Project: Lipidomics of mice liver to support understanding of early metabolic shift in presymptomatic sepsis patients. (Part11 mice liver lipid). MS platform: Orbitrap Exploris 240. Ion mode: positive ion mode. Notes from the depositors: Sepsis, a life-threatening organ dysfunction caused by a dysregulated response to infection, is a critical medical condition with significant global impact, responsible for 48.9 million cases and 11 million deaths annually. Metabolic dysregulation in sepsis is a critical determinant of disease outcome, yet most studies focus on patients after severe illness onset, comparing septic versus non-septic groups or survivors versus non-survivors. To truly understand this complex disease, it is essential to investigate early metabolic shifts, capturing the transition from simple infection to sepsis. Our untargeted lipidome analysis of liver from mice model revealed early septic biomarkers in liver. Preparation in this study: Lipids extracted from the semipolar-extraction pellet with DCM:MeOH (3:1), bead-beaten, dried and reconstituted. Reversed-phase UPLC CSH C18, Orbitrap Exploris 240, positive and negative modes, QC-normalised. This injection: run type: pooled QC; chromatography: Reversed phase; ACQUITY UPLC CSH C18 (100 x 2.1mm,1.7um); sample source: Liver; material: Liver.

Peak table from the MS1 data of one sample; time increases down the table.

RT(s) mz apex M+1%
851 389.397 1.2e6 -
852 1259.327 4.7e6 79
852 1321.378 3.5e6 -
852 355.070 3.5e6 -
852 359.028 3.4e6 35
852 1296.104 3.0e6 -
852 1295.625 2.9e6 103
852 1335.392 2.4e6 -
852 299.062 2.4e6 -
852 285.010 2.3e6 -
852 268.978 2.3e6 -
852 1279.340 1.9e6 -
852 323.597 1.6e6 -
852 323.847 1.6e6 -
852 1320.381 1.4e6 -
852 371.101 1.4e6 -
852 324.097 1.2e6 -
852 445.120 1.2e6 -
852 324.346 1.1e6 -
852 227.452 1.1e6 -
852 324.336 1.0e6 -
852 1308.382 9.3e5 -
852 227.447 7.4e5 -
853 203.086 4.9e6 -
853 1310.381 1.6e6 -
853 1366.445 1.1e6 -
853 300.062 9.1e5 -
853 1146.333 8.5e5 -
853 225.043 7.4e5 -
853 1151.307 1.1e6 -
853 1361.307 9.9e5 -
853 1448.379 8.8e5 -
854 1283.364 2.4e6 -
854 1357.318 2.2e6 -
854 837.682 2.0e6 41
854 1414.377 1.1e6 -
854 1278.406 6.2e5 -
855 1161.347 2.0e6 111
855 1356.324 1.5e6 -
855 1149.315 1.3e6 -
855 1216.065 4.8e6 83
855 579.535 4.7e6 43
855 635.501 4.7e6 44
855 642.602 1.1e6 -
855 1273.259 8.5e5 39
855 656.620 8.3e5 -
855 687.514 8.2e5 -
855 1252.331 5.2e5 -
856 1310.302 1.2e6 62
856 1369.271 8.6e5 -
856 1308.303 8.4e5 -
856 1371.270 6.6e5 -
856 1355.335 5.9e5 -
856 1482.241 5.1e5 -
856 1449.377 4.7e5 -
857 1098.322 8.8e5 -
857 1444.379 7.6e5 141
857 647.459 5.0e5 -
857 1103.316 3.9e5 -
857 1112.340 3.4e6 88
857 1122.241 2.4e6 46
857 640.588 2.0e6 55
857 299.062 1.8e6 -
857 1086.307 1.5e6 50
857 1099.326 1.5e6 81
857 1159.289 9.2e5 -
857 1158.289 7.8e5 -
857 1391.189 7.4e5 -
857 661.517 6.7e5 -
857 1166.367 5.1e5 -
857 1232.377 4.7e5 -
857 1178.301 4.4e5 -
857 569.433 4.1e5 -
857 1100.217 3.8e5 -
857 648.463 3.6e5 -
858 1157.397 4.6e6 90
858 1156.395 3.6e6 -
858 1115.193 2.6e6 109
858 1115.483 2.3e6 -
858 359.029 2.0e6 -
858 645.543 1.9e6 42
858 1037.269 1.8e6 86
858 666.603 1.6e6 55
858 1084.304 1.2e6 103
858 268.979 1.2e6 -
858 1447.259 7.7e5 -
858 278.593 6.2e5 -
858 721.596 5.6e5 -
858 1161.282 5.2e5 -
858 1341.334 5.1e5 132
858 1288.271 5.0e5 -
858 278.843 4.9e5 -
858 1194.252 4.6e5 -
858 279.093 4.5e5 -
859 1115.228 1.8e6 -
859 1155.382 1.4e6 -
859 1141.366 1.4e6 -
859 548.504 1.0e6 -
859 1140.368 8.4e5 -
859 1191.261 5.6e5 -
859 227.450 4.8e5 -
859 950.803 3.7e5 91
859 1353.248 3.6e5 -
859 1186.358 4.2e6 98
859 749.548 3.3e6 58
859 772.623 1.4e6 57
859 671.559 1.4e6 47
859 1146.263 1.2e6 85
859 786.639 8.8e5 -
859 565.567 5.7e5 -
859 224.128 3.8e5 -
860 1280.305 2.7e6 121
860 1010.324 1.8e6 92
860 765.522 1.3e6 66
860 727.566 1.2e6 53
860 1338.381 9.6e5 70
860 800.655 9.5e5 56
860 1160.291 9.0e5 -
860 1285.298 8.2e5 -
860 1370.272 7.5e5 -
860 638.656 4.9e5 -
861 1336.380 6.6e5 -
861 1372.268 5.1e5 -
861 1356.250 5.8e5 -
862 686.585 4.4e6 46
862 707.703 2.8e6 55
862 1318.230 2.3e6 92
862 772.274 1.9e6 66
862 693.688 8.5e5 51
862 1374.368 5.3e5 -
862 1160.284 4.9e5 -
862 749.749 4.3e5 -
862 870.695 4.2e5 -
862 732.580 3.5e5 -
863 1481.241 8.6e5 -
863 738.597 5.0e5 66
863 1477.242 2.4e6 100
863 1292.215 1.1e6 91
863 948.306 3.9e5 -
864 604.603 4.4e6 45
864 892.244 4.3e6 82
864 695.703 3.3e6 54
864 1233.273 1.1e6 76
864 1355.253 9.8e5 -
864 1307.402 9.3e5 95
864 1176.210 8.1e5 108
864 1306.400 6.8e5 -
864 834.680 6.6e5 65
864 681.688 6.0e5 -
864 1271.259 4.4e6 50
864 660.569 1.3e6 50
864 1232.273 7.4e5 -
864 812.697 7.0e5 68
864 991.408 5.2e5 -
864 671.559 4.2e5 -
864 949.305 3.8e5 -
865 906.259 4.2e6 84
865 1476.242 1.6e6 -
865 1257.438 1.3e6 90
865 1256.437 1.0e6 -
865 1472.340 9.2e5 -
865 1329.317 5.2e5 -
865 1248.337 5.1e5 -
865 1250.331 4.4e5 -
865 656.582 3.8e5 -
866 1262.354 3.0e6 118
866 1236.331 8.0e5 76
866 1333.221 7.6e5 -
866 758.222 5.1e5 -
866 1084.303 4.7e5 71
866 549.507 3.9e5 -
866 1368.165 3.9e6 -
866 1369.559 3.1e6 83
866 1333.345 2.0e6 117
866 1369.666 1.8e6 114
866 1394.398 1.6e6 -
866 268.978 1.5e6 -
866 355.070 1.4e6 -
866 1126.391 1.1e6 -
866 1372.661 1.0e6 189
866 1439.461 9.7e5 70
866 1112.343 9.1e5 -
866 445.121 8.6e5 35
866 342.353 7.1e5 -
866 1419.386 6.7e5 110
866 225.043 6.4e5 -
866 1438.460 6.0e5 -
866 776.232 5.4e5 -
866 950.286 5.1e5 -
866 223.064 5.0e5 -
866 342.839 4.9e5 -
866 342.340 4.8e5 -
866 998.290 4.3e5 -
866 1281.370 4.3e5 111
866 924.269 3.7e5 -
867 1369.164 5.3e6 123
867 1369.212 4.7e6 126
867 1389.308 4.3e6 -
867 1368.606 3.6e6 117
867 1335.345 3.3e6 84
